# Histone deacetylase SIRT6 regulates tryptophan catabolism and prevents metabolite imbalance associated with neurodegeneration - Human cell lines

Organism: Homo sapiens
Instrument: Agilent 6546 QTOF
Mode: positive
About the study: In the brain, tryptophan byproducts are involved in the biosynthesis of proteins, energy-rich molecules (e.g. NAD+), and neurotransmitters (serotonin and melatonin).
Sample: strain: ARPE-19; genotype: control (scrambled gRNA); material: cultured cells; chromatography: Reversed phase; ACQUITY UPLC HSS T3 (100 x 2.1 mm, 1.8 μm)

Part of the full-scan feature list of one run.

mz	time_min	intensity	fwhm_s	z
525.922	1.95	2.5e4	9	-
527.919	1.95	1.8e4	9	-
503.939	1.95	1.8e4	6	-
650.945	1.95	1.4e4	14	-
585.877	1.95	1.4e4	8	-
228.027	1.97	1.3e5	5	-
343.053	1.97	1.2e5	6	-
234.035	1.97	6.2e4	5	-
393.025	1.97	6.2e4	5	-
250.920	1.97	5.4e4	13	-
365.036	1.97	4.6e4	5	-
429.002	1.97	4.1e4	5	-
308.879	1.97	2.8e4	15	-
255.145	1.97	2.7e4	8	-
450.984	1.97	2.6e4	10	-
508.942	1.97	2.6e4	5	-
878.038	1.97	2.6e4	9	-
900.020	1.97	2.4e4	8	-
922.000	1.97	1.8e4	6	-
943.983	1.97	1.8e4	9	-
164.037	1.97	1.6e4	9	-
788.046	1.99	1.2e5	6	1
810.027	1.99	8.5e4	6	-
744.082	1.99	8.0e4	5	1
466.013	1.99	7.6e4	9	-
444.031	1.99	4.8e4	9	-
867.986	1.99	4.8e4	6	-
383.535	1.99	4.3e4	6	-
372.545	1.99	3.6e4	5	-
925.945	1.99	2.5e4	6	-
310.875	1.99	2.4e4	15	-
146.165	1.99	2.0e4	24	-
242.642	2.01	1.0e5	8	2
487.995	2.01	5.7e4	8	-
129.102	2.01	5.5e4	6	-
175.119	2.01	4.5e4	39	-
509.977	2.01	3.8e4	8	-
206.152	2.01	3.6e4	10	-
567.939	2.01	3.4e4	21	-
201.160	2.01	2.3e4	5	-
154.880	2.01	2.1e4	11	-
771.802	2.01	2.1e4	10	-
112.037	2.01	1.9e4	15	-
368.834	2.01	1.8e4	11	-
366.837	2.01	1.5e4	14	-
659.118	2.01	1.4e4	5	-
314.779	2.03	8.2e4	10	-
98.919	2.03	6.5e4	11	-
372.738	2.03	6.1e4	10	-
316.776	2.03	5.5e4	10	-
312.782	2.03	5.3e4	10	-
374.735	2.03	5.0e4	9	-
430.696	2.03	4.2e4	9	-
432.693	2.03	4.1e4	9	-
711.847	2.03	3.9e4	10	1
370.740	2.03	3.2e4	9	-
490.652	2.03	2.7e4	9	-
229.118	2.03	2.6e4	9	-
640.854	2.03	2.3e4	11	-
769.806	2.03	2.3e4	10	-
388.711	2.03	2.0e4	9	-
285.995	2.03	1.9e4	10	-
318.773	2.03	1.8e4	9	-
260.815	2.03	1.7e4	9	-
550.607	2.03	1.7e4	8	-
548.611	2.03	1.7e4	8	-
606.569	2.03	1.6e4	8	-
156.878	2.03	1.5e4	9	-
793.785	2.03	1.5e4	9	-
426.792	2.03	1.5e4	9	-
198.862	2.05	1.4e5	11	-
256.821	2.05	1.4e5	10	-
258.818	2.05	7.2e4	10	-
148.004	2.05	6.9e4	20	-
122.081	2.05	5.6e4	13	-
192.024	2.05	5.0e4	11	-
126.055	2.05	4.6e4	10	-
264.014	2.05	4.1e4	11	-
169.986	2.05	3.7e4	11	-
306.159	2.05	3.1e4	5	-
208.891	2.05	3.0e4	9	-
214.836	2.05	2.8e4	11	-
270.797	2.05	2.6e4	9	-
488.655	2.05	2.4e4	9	-
330.753	2.05	2.4e4	9	-
269.161	2.05	2.3e4	8	-
271.965	2.05	2.3e4	9	-
434.690	2.05	2.1e4	9	-
492.649	2.05	2.0e4	9	-
222.879	2.05	2.0e4	10	-
376.732	2.05	2.0e4	9	-
628.901	2.05	2.0e4	10	-
428.699	2.05	1.9e4	9	-
257.247	2.05	1.6e4	24	-
448.667	2.05	1.5e4	8	-
546.613	2.05	1.5e4	8	-
446.670	2.05	1.5e4	8	-
227.944	2.05	1.5e4	9	-
275.027	2.07	1.2e5	5	-
254.824	2.07	1.1e5	10	-
347.025	2.07	7.7e4	5	-
211.144	2.07	7.6e4	5	-
332.985	2.07	5.2e4	5	-
369.007	2.07	5.1e4	5	-
206.894	2.07	5.0e4	9	-
200.859	2.07	4.9e4	11	-
397.131	2.07	4.4e4	5	-
164.920	2.07	4.3e4	11	-
169.058	2.07	3.9e4	34	-
277.024	2.07	3.7e4	5	-
334.982	2.07	3.5e4	5	-
392.940	2.07	3.4e4	5	-
142.901	2.07	3.4e4	13	-
272.794	2.07	3.1e4	10	-
279.229	2.07	3.0e4	15	-
148.935	2.07	2.7e4	9	-
212.839	2.07	2.7e4	10	-
120.066	2.07	2.6e4	28	-
346.110	2.07	2.6e4	5	-
102.091	2.07	2.3e4	5	-
90.977	2.07	2.2e4	9	-
325.042	2.07	2.1e4	5	-
390.709	2.07	1.7e4	9	-
274.792	2.07	1.6e4	9	-
426.965	2.07	1.5e4	5	-
318.970	2.07	1.5e4	9	-
189.073	2.09	6.7e4	5	-
606.919	2.09	5.8e4	10	1
142.939	2.09	4.8e4	16	-
250.085	2.09	2.2e4	5	-
618.872	2.09	2.1e4	10	-
307.261	2.09	1.9e4	20	-
147.113	2.09	1.9e4	11	-
191.040	2.09	1.7e4	9	-
151.035	2.09	1.6e4	13	-
158.964	2.09	1.5e4	9	-
110.009	2.09	1.5e4	11	-
239.237	2.09	1.4e4	25	-
164.071	2.11	1.3e5	5	-
196.073	2.11	1.2e5	5	-
634.052	2.11	1.1e5	5	-
612.070	2.11	9.3e4	6	1
282.048	2.11	7.9e4	5	-
392.034	2.11	7.8e4	4	-
64.016	2.11	6.8e4	11	-
656.034	2.11	6.0e4	5	-
218.055	2.11	5.8e4	5	-
152.070	2.11	3.0e4	6	-
194.048	2.11	1.5e4	6	-
280.960	2.11	1.5e4	10	-
178.993	2.14	1.3e5	5	-
823.996	2.14	1.2e5	4	1
260.197	2.14	5.7e4	6	-
590.088	2.14	5.0e4	6	1
130.602	2.14	4.8e4	6	-
883.952	2.14	4.8e4	4	-
630.023	2.14	2.9e4	5	-
188.128	2.14	2.5e4	6	-
828.027	2.14	1.9e4	5	-
157.011	2.16	1.2e5	5	-
702.071	2.16	9.6e4	5	-
564.049	2.16	7.8e4	5	-
542.068	2.16	6.9e4	5	-
737.059	2.16	6.9e4	5	-
864.082	2.16	6.6e4	5	-
586.031	2.16	4.3e4	5	-
724.053	2.16	3.7e4	5	-
619.031	2.16	3.4e4	5	-
776.066	2.16	3.1e4	5	-
806.046	2.16	2.5e4	5	-
855.133	2.16	1.9e4	5	-
361.183	2.18	1.3e5	4	-
191.048	2.18	8.5e4	5	-
162.076	2.18	5.9e4	8	-
356.185	2.18	4.2e4	5	-
227.114	2.18	2.4e4	36	-
186.112	2.20	1.3e5	5	-
130.086	2.20	9.4e4	6	-
158.118	2.20	7.0e4	5	-
119.083	2.20	5.9e4	8	-
230.113	2.20	2.1e4	5	-
288.203	2.22	9.5e4	10	-
950.252	2.22	7.5e4	5	-
667.166	2.22	7.4e4	6	1
228.098	2.22	6.4e4	5	-
102.128	2.22	6.4e4	5	-
439.155	2.22	6.1e4	5	-
172.040	2.22	2.9e4	10	-
280.139	2.22	2.7e4	6	-
286.249	2.22	2.4e4	6	-
133.061	2.22	2.3e4	6	-
351.097	2.22	2.1e4	5	-
156.077	2.24	1.4e5	8	-
219.097	2.24	1.4e5	6	-
405.209	2.24	1.2e5	5	1
470.143	2.24	1.1e5	6	1
215.139	2.24	1.1e5	6	-
612.181	2.24	1.1e5	5	-
246.145	2.24	1.1e5	10	-
104.053	2.24	1.1e5	5	-
179.048	2.24	9.8e4	6	-
627.174	2.24	9.6e4	5	-
262.128	2.24	9.6e4	6	-
175.108	2.24	9.2e4	6	-
269.088	2.24	9.0e4	6	-
308.583	2.24	8.8e4	9	-
278.125	2.24	8.3e4	6	-
260.160	2.24	7.7e4	5	-
233.150	2.24	7.7e4	6	-
183.113	2.24	7.4e4	6	-
247.140	2.24	7.3e4	5	-
137.046	2.24	6.6e4	11	-
202.180	2.24	6.4e4	5	-
503.150	2.24	6.1e4	5	-
213.123	2.24	6.1e4	6	-
129.052	2.24	5.7e4	10	-
282.120	2.24	5.2e4	6	-
192.102	2.24	4.4e4	5	-
227.139	2.24	4.4e4	6	-
385.129	2.24	4.2e4	6	-
344.091	2.24	4.0e4	6	-
148.043	2.24	3.7e4	5	-
308.338	2.24	3.7e4	5	-
217.118	2.24	3.3e4	5	-
245.113	2.24	3.1e4	5	-
183.094	2.24	2.9e4	5	-
231.097	2.24	2.8e4	6	-
422.176	2.24	2.8e4	5	-
233.059	2.24	2.5e4	5	-
775.211	2.24	2.5e4	6	-
160.108	2.24	2.3e4	5	-
187.108	2.24	2.2e4	5	-
189.087	2.24	2.2e4	5	-
208.064	2.24	2.1e4	6	-
158.045	2.24	1.9e4	9	-
303.145	2.24	1.5e4	5	-
113.057	2.24	1.5e4	8	-
245.149	2.24	1.5e4	9	-
261.144	2.26	1.4e5	6	-
321.165	2.26	1.3e5	5	-
687.195	2.26	1.2e5	5	-
322.077	2.26	1.2e5	8	1
651.141	2.26	9.2e4	6	1
305.098	2.26	7.7e4	8	-
190.071	2.26	7.3e4	6	-
268.104	2.26	6.1e4	6	-
546.189	2.26	4.5e4	6	1
634.162	2.26	3.9e4	5	-
956.209	2.26	3.1e4	6	1
184.058	2.26	3.1e4	9	-
491.156	2.26	2.7e4	8	-
649.156	2.26	2.2e4	5	-
420.179	2.26	1.9e4	6	-
231.080	2.26	1.8e4	8	-
270.145	2.26	1.8e4	10	-
492.125	2.26	1.6e4	6	-
453.171	2.28	1.4e5	5	-
964.205	2.28	1.3e5	5	1
327.080	2.28	9.8e4	9	1
263.196	2.28	8.5e4	5	-
401.214	2.28	8.3e4	6	-
212.053	2.28	8.2e4	9	-
651.114	2.28	8.0e4	8	1
436.192	2.28	7.6e4	5	-
342.073	2.28	7.4e4	6	-
986.187	2.28	6.6e4	6	-
294.154	2.28	5.8e4	8	-
370.200	2.28	5.6e4	5	-
709.177	2.28	5.6e4	6	-
221.092	2.28	5.3e4	6	-
206.118	2.28	4.7e4	5	-
241.079	2.28	4.5e4	9	-
214.012	2.28	2.7e4	13	-
978.190	2.28	2.5e4	8	-
673.122	2.28	2.5e4	5	-
953.213	2.28	2.4e4	5	-
293.171	2.28	2.4e4	5	-
458.230	2.28	2.2e4	5	-
291.069	2.28	2.0e4	8	-
360.032	2.28	1.9e4	10	-
544.081	2.28	1.9e4	5	-
488.235	2.28	1.7e4	5	-
711.127	2.28	1.6e4	10	-
364.117	2.30	1.4e5	5	1
204.063	2.30	1.1e5	10	-
222.196	2.30	7.5e4	6	-
681.115	2.30	5.9e4	5	-
366.040	2.30	5.4e4	9	-
612.127	2.30	5.4e4	6	-
386.099	2.30	5.2e4	4	-
180.102	2.30	4.4e4	8	-
634.109	2.30	3.8e4	4	-
241.165	2.30	3.8e4	13	-
100.112	2.30	3.6e4	5	-
220.037	2.30	3.3e4	9	-
424.075	2.30	3.0e4	5	-
859.049	2.30	3.0e4	6	-
673.096	2.30	2.5e4	10	-
703.098	2.30	2.4e4	5	-
277.061	2.30	2.3e4	8	-
306.080	2.30	2.2e4	8	-
837.067	2.30	2.1e4	11	-
755.089	2.30	1.8e4	5	-
382.065	2.30	1.8e4	8	-
695.078	2.30	1.8e4	6	-
349.061	2.30	1.7e4	6	-
513.138	2.30	1.5e4	9	-
351.176	2.32	1.4e5	5	-
135.003	2.32	9.4e4	9	-
261.088	2.32	8.0e4	48	-
264.045	2.32	7.3e4	5	-
701.086	2.32	6.3e4	8	1
499.116	2.32	5.6e4	5	-
205.068	2.32	4.8e4	34	-
308.076	2.32	4.3e4	9	-
220.019	2.32	4.2e4	9	-
174.014	2.32	3.7e4	8	-
226.045	2.32	3.5e4	6	-
280.092	2.32	3.4e4	15	-
236.998	2.32	3.2e4	13	-
368.028	2.32	2.8e4	8	-
388.022	2.32	2.2e4	10	-
126.055	2.32	2.2e4	8	-
390.010	2.32	2.0e4	6	-
881.031	2.32	2.0e4	9	-
450.019	2.32	1.9e4	15	-
247.129	2.34	1.3e5	6	-
138.053	2.34	9.2e4	39	-
225.069	2.34	8.7e4	5	-
104.107	2.34	8.6e4	6	-
101.003	2.34	6.6e4	6	-
233.113	2.34	6.1e4	9	-
431.995	2.34	4.7e4	9	-
275.075	2.34	4.2e4	5	-
332.561	2.34	4.0e4	6	-
217.068	2.34	3.6e4	10	-
269.110	2.34	2.9e4	6	-
723.068	2.34	2.9e4	6	-
158.964	2.34	2.2e4	6	-
513.989	2.34	2.1e4	15	-
307.260	2.34	2.1e4	70	-
489.953	2.34	2.0e4	8	-
255.095	2.34	2.0e4	9	-
231.972	2.34	1.9e4	5	-
433.992	2.34	1.9e4	9	-
535.971	2.34	1.6e4	13	-
146.118	2.34	1.6e4	5	-
143.032	2.34	1.6e4	43	-
491.950	2.34	1.5e4	9	-
766.038	2.34	1.4e4	10	-
176.029	2.37	1.3e5	5	-
90.055	2.37	1.2e5	5	-
203.052	2.37	1.1e5	70	-
376.060	2.37	5.9e4	6	-
114.055	2.37	5.8e4	5	-
237.089	2.37	5.6e4	6	-
169.058	2.37	3.4e4	34	-
170.042	2.37	3.4e4	60	-
259.071	2.37	1.9e4	5	-
319.113	2.39	9.9e4	5	-
450.208	2.39	8.5e4	4	-
363.077	2.39	4.2e4	5	-
354.078	2.39	3.1e4	6	-
385.058	2.39	2.4e4	5	-
552.969	2.39	1.9e4	182	-
834.067	2.39	1.6e4	10	-
291.983	2.41	8.7e4	8	-
387.100	2.41	7.9e4	5	-
639.096	2.41	6.1e4	6	-
293.980	2.41	5.7e4	8	-
370.200	2.41	5.4e4	6	-
142.939	2.41	4.9e4	29	-
305.170	2.41	4.9e4	5	-
445.059	2.41	4.8e4	5	-
270.001	2.41	4.3e4	8	-
351.938	2.41	4.1e4	9	-
249.998	2.41	4.0e4	8	-
257.116	2.41	3.9e4	8	1
349.941	2.41	3.8e4	9	-
790.103	2.41	3.5e4	10	1
447.056	2.41	3.4e4	5	-
812.085	2.41	3.3e4	9	1
87.093	2.41	3.2e4	6	-
192.039	2.41	3.2e4	6	-
334.147	2.41	3.1e4	6	-
283.126	2.41	3.0e4	8	-
685.179	2.41	3.0e4	6	-
503.017	2.41	2.8e4	5	-
505.015	2.41	2.7e4	5	-
271.998	2.41	2.5e4	8	-
219.026	2.41	2.3e4	21	-
768.121	2.41	2.2e4	11	-
87.106	2.41	2.0e4	13	-
692.008	2.41	2.0e4	8	-
196.058	2.41	1.9e4	6	-
409.897	2.41	1.6e4	10	-
296.015	2.41	1.6e4	4	-
307.957	2.41	1.5e4	5	-
334.197	2.43	8.7e4	5	-
203.103	2.43	8.3e4	5	-
